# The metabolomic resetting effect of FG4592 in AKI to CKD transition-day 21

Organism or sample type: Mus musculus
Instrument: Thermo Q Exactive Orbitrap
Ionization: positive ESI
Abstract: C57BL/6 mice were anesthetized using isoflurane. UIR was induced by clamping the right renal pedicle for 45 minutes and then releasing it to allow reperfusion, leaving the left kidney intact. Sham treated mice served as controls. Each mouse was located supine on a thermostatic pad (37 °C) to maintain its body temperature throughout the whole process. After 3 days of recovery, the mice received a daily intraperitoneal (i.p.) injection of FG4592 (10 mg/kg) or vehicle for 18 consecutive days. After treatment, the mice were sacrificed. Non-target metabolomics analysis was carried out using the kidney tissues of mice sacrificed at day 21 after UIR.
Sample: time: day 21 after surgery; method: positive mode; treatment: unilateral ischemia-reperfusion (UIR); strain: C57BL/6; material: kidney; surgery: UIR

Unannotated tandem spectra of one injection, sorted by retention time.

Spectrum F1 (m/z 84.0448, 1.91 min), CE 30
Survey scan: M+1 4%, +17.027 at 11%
Peak m/z, abundance
53.003, 9
55.055, 20
56.050, 236
57.034, 10
67.055, 9
84.045, 1000

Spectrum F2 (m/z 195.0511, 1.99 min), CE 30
Peak m/z, abundance
70.066, 41
88.040, 38
90.055, 43
98.097, 45
100.022, 205
102.037, 50
105.001, 111
112.022, 257
120.012, 34
130.032, 611
131.036, 73
132.028, 29
135.044, 43
145.028, 53
146.027, 229
148.022, 104
158.027, 1000
159.030, 146
160.022, 69
176.037, 134
177.054, 126
190.953, 30

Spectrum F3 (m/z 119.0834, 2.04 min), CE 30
Peak m/z, abundance
55.055, 84
72.081, 1000
73.085, 81

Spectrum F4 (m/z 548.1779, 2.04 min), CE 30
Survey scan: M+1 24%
Peak m/z, abundance
72.081, 59
118.086, 1000
119.090, 28

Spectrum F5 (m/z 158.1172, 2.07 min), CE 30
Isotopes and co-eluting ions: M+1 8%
Peak m/z, abundance
58.066, 6
158.117, 1000

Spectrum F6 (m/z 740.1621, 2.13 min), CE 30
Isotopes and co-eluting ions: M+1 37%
Peak m/z, abundance
136.076, 62
165.054, 135
182.081, 1000
183.084, 57

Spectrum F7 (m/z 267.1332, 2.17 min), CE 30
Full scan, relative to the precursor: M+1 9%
Peak m/z, abundance
136.062, 1000

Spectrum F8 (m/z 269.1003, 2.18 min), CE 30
Peak m/z, abundance
136.062, 1000
137.066, 103

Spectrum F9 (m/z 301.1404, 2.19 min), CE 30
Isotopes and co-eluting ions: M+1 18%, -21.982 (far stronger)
Peak m/z, abundance
57.006, 81
70.066, 140
116.071, 172
164.166, 101
202.107, 118
221.990, 123
245.078, 117
301.141, 1000

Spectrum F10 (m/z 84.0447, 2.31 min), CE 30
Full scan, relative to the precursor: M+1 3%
Peak m/z, abundance
53.003, 9
55.018, 5
55.055, 20
56.050, 228
57.034, 9
67.055, 7
84.045, 1000

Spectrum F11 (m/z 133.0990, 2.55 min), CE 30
Peak m/z, abundance
69.070, 81
86.097, 1000
87.100, 118

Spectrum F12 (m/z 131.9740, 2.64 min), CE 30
Peak m/z, abundance
69.070, 78
86.097, 1000

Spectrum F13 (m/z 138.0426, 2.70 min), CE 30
Peak m/z, abundance
81.070, 557
94.040, 765
110.035, 1000
119.035, 877

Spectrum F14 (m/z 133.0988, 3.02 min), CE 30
Peak m/z, abundance
86.097, 1000
87.100, 111

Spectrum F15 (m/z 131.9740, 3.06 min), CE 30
Peak m/z, abundance
86.097, 1000

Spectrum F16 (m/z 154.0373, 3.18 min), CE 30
Peak m/z, abundance
110.035, 1000
111.039, 56
113.964, 50
128.045, 203
131.974, 30
136.014, 76

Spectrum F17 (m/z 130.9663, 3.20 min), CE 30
Peak m/z, abundance
84.045, 110
86.097, 1000

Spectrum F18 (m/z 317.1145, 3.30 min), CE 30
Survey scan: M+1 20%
Peak m/z, abundance
86.097, 893
96.864, 664
102.092, 913
105.040, 800
148.113, 727
237.163, 1000
246.167, 688
272.963, 837
307.142, 850

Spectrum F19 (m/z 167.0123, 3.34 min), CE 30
Peak m/z, abundance
84.960, 282
94.065, 28
102.970, 79
107.085, 30
108.044, 45
120.081, 539
120.981, 37
121.028, 27
121.065, 49
121.084, 87
122.060, 35
124.050, 40
125.071, 25
138.054, 46
139.086, 45
140.070, 40
143.997, 35
149.023, 1000
149.071, 33
149.940, 31
150.027, 45
150.055, 36

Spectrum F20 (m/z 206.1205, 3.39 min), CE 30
Peak m/z, abundance
57.071, 441
58.074, 52
60.082, 23
121.028, 23
147.047, 92
149.023, 1000
150.026, 222
167.033, 20
206.120, 62

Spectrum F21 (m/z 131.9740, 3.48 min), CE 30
Peak m/z, abundance
69.070, 33
86.097, 1000
87.100, 20

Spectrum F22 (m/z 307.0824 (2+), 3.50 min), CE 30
Peak m/z, abundance
76.040, 185
84.045, 1000
85.048, 25
96.045, 23
114.055, 26
130.050, 847
131.045, 78
131.054, 25
140.016, 63
142.050, 29
162.022, 89
177.032, 253
179.048, 236
209.004, 36
211.020, 31
215.540, 22
231.043, 322
235.020, 122
243.043, 87
257.075, 86
267.054, 22
355.073, 78

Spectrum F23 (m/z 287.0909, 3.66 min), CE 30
Peak m/z, abundance
69.071, 23
70.066, 21
116.071, 119
131.049, 78
183.029, 1000
184.033, 21
186.015, 31
237.164, 37
287.091, 549

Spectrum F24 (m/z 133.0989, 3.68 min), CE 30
Peak m/z, abundance
69.070, 61
86.097, 1000
87.100, 115

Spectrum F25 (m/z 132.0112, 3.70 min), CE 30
Peak m/z, abundance
69.070, 56
86.097, 1000

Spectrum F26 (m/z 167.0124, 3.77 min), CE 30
Peak m/z, abundance
84.960, 245
94.065, 24
102.970, 78
107.085, 28
108.045, 44
120.081, 623
120.981, 40
121.028, 33
121.064, 31
121.084, 86
122.060, 37
124.050, 38
125.071, 34
138.055, 40
139.086, 48
140.070, 35
143.997, 38
149.023, 1000
149.060, 26
149.071, 37
149.096, 25
150.027, 51

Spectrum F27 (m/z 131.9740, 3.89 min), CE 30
Peak m/z, abundance
86.097, 1000

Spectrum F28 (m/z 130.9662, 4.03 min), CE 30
Peak m/z, abundance
84.045, 72
86.097, 1000

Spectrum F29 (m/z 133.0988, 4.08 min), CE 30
Peak m/z, abundance
86.097, 1000
87.100, 132

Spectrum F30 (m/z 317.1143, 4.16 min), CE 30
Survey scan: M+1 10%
Peak m/z, abundance
67.995, 663
75.985, 689
84.082, 1000
257.213, 734

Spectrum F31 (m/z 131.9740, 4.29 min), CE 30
Peak m/z, abundance
69.070, 23
72.938, 42
86.097, 1000

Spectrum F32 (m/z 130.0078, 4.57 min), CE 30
Peak m/z, abundance
69.070, 33
84.045, 1000
84.081, 50
85.048, 25

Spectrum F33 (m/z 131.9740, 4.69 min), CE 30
Peak m/z, abundance
69.070, 29
72.938, 54
85.048, 21
86.097, 1000
87.100, 21
90.948, 24
113.964, 30
131.974, 29

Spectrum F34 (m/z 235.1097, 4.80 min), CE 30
Peak m/z, abundance
104.107, 58
113.964, 38
118.086, 25
131.974, 74
211.941, 45
235.110, 1000

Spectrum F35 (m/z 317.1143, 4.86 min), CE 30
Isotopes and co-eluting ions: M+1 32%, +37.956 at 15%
Peak m/z, abundance
102.092, 870
129.103, 1000
210.216, 949
261.123, 791
286.981, 773

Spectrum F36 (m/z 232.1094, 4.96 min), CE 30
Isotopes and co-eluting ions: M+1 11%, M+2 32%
Peak m/z, abundance
232.110, 1000
232.158, 6

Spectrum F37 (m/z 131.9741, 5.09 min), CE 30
Peak m/z, abundance
69.070, 28
72.938, 55
85.048, 21
86.097, 1000
87.100, 20
90.948, 22
113.964, 31
131.974, 27

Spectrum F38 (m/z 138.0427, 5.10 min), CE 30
Peak m/z, abundance
81.070, 550
94.040, 574
110.035, 1000
110.060, 531
119.035, 818

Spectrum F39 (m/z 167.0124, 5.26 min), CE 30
Peak m/z, abundance
84.960, 575
102.971, 140
108.044, 37
120.081, 597
120.981, 85
121.029, 36
121.065, 37
121.084, 78
124.050, 30
125.071, 32
125.987, 32
126.055, 31
138.055, 43
139.087, 34
140.070, 33
142.967, 31
143.997, 88
144.966, 30
149.023, 1000
149.060, 31
149.071, 38
150.027, 40

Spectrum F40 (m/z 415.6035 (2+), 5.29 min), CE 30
Peak m/z, abundance
81.034, 91
112.051, 1000
113.054, 38
136.062, 514
137.065, 23
192.077, 82
290.054, 28
332.076, 66

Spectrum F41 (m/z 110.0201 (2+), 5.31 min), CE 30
Peak m/z, abundance
55.055, 67
67.055, 37
68.050, 42
69.070, 205
77.999, 33
81.034, 25
82.066, 75
83.050, 30
83.061, 27
86.007, 25
87.004, 1000
87.506, 62
88.004, 38
88.024, 32
94.012, 68
96.010, 327
96.511, 25
97.010, 75
98.512, 221
113.964, 193
131.974, 257
154.990, 33

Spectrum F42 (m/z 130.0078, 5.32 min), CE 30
Peak m/z, abundance
69.070, 29
84.045, 1000
84.081, 48
85.048, 28

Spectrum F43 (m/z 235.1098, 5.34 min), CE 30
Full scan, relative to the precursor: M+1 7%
Peak m/z, abundance
70.066, 34
104.107, 66
113.964, 25
118.086, 31
131.974, 52
177.055, 24
211.941, 73
235.110, 1000

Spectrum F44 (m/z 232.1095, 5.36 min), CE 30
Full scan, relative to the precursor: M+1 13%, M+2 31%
Peak m/z, abundance
173.081, 14
232.110, 1000

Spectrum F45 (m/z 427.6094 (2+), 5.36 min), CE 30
Peak m/z, abundance
69.034, 28
81.034, 98
112.051, 1000
113.054, 42
136.062, 801
137.066, 43
216.088, 245
332.075, 29

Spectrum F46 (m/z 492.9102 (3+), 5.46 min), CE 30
Peak m/z, abundance
102.055, 432
106.050, 1000
112.051, 126
129.066, 96
129.102, 609
130.050, 81
136.062, 95
187.071, 134
187.145, 48
195.113, 122
199.071, 146
213.123, 97
215.139, 50
217.082, 188
240.097, 84
240.134, 219
258.109, 107
258.144, 154
368.193, 40
472.275, 41
514.258, 75
875.441, 43

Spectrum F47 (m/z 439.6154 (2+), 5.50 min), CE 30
Peak m/z, abundance
81.034, 75
136.062, 1000
137.066, 44
216.088, 135

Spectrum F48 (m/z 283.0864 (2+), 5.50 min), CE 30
Peak m/z, abundance
70.066, 21
81.034, 45
136.062, 1000
137.066, 43
151.061, 542

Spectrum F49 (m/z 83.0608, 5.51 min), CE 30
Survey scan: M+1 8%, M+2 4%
Peak m/z, abundance
53.003, 57
55.019, 51
55.055, 260
56.050, 1000
57.045, 27
59.050, 42
70.066, 30
71.030, 105
72.028, 31
74.097, 41
80.035, 79
83.061, 333

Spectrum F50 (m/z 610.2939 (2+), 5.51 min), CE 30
Peak m/z, abundance
86.097, 104
88.040, 29
101.071, 120
102.055, 132
106.050, 115
129.066, 32
129.102, 144
136.062, 64
159.076, 59
187.071, 70
187.144, 1000
188.147, 34
215.138, 145
217.082, 76
222.124, 22
240.097, 94
240.134, 60
258.107, 22
355.069, 31
497.231, 30
514.260, 22
625.285, 31

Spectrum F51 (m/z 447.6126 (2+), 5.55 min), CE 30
Peak m/z, abundance
70.066, 50
81.034, 133
84.045, 34
84.081, 35
91.058, 41
92.674, 40
102.055, 30
112.051, 26
136.062, 1000
137.065, 37
149.024, 29
152.057, 829
153.060, 34
190.916, 35
208.927, 36
216.087, 267
252.073, 28
259.093, 27
344.995, 28
361.025, 36
431.808, 31
779.474, 32

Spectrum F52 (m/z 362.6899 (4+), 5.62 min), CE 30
Peak m/z, abundance
101.071, 123
110.071, 469
112.087, 124
115.087, 973
156.077, 382
157.097, 200
181.097, 201
198.123, 315
226.118, 463
394.702, 299
407.203, 118
429.212, 230
438.220, 969
438.720, 323
463.234, 362
477.738, 116
486.746, 1000
487.248, 448
506.750, 858
507.253, 401
550.777, 178
555.278, 349

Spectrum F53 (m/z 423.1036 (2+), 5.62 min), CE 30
Peak m/z, abundance
81.034, 296
112.051, 1000
113.054, 24
136.062, 455
161.060, 47
239.972, 23

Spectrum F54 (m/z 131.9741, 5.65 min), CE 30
Peak m/z, abundance
69.070, 28
72.938, 39
85.048, 24
86.097, 1000
131.974, 21

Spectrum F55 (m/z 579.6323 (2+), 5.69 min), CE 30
Peak m/z, abundance
81.034, 185
112.051, 495
136.062, 1000
137.066, 38
161.060, 42
192.076, 69
216.088, 156
301.141, 51
332.075, 57

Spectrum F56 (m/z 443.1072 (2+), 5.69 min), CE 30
Peak m/z, abundance
81.034, 256
127.050, 43
136.062, 777
137.065, 37
148.006, 53
152.057, 1000
153.060, 37
161.059, 37

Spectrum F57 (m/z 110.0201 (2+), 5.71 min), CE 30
Peak m/z, abundance
55.055, 51
67.055, 23
68.050, 32
69.070, 141
77.999, 27
82.066, 46
86.007, 29
87.004, 1000
87.506, 62
88.004, 25
88.023, 22
94.012, 57
96.010, 356
96.511, 23
97.010, 71
98.512, 178
113.964, 210
131.974, 262
154.990, 26

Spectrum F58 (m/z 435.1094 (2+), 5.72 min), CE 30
Peak m/z, abundance
69.034, 24
81.034, 184
127.050, 47
136.062, 1000
137.066, 35
216.088, 99

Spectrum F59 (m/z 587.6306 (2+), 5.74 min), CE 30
Peak m/z, abundance
112.051, 595
129.102, 58
136.062, 1000
137.065, 24
152.057, 975
153.041, 20
153.060, 44
161.059, 66
192.076, 91
216.088, 184
232.083, 21
332.075, 105

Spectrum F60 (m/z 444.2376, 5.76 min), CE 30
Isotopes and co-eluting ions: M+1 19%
Peak m/z, abundance
57.071, 104
120.081, 1000
121.084, 41
131.049, 21
136.062, 23
149.023, 363
149.059, 41
152.057, 49
166.086, 713
167.090, 39

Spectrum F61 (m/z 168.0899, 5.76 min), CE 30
Peak m/z, abundance
104.058, 24
120.081, 225
121.084, 1000
122.088, 71
132.052, 41

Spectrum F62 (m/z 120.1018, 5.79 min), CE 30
Peak m/z, abundance
91.054, 79
93.070, 302
103.055, 1000
104.058, 40

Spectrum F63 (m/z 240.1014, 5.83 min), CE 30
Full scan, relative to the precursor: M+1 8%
Peak m/z, abundance
70.066, 10
89.060, 10
240.102, 1000
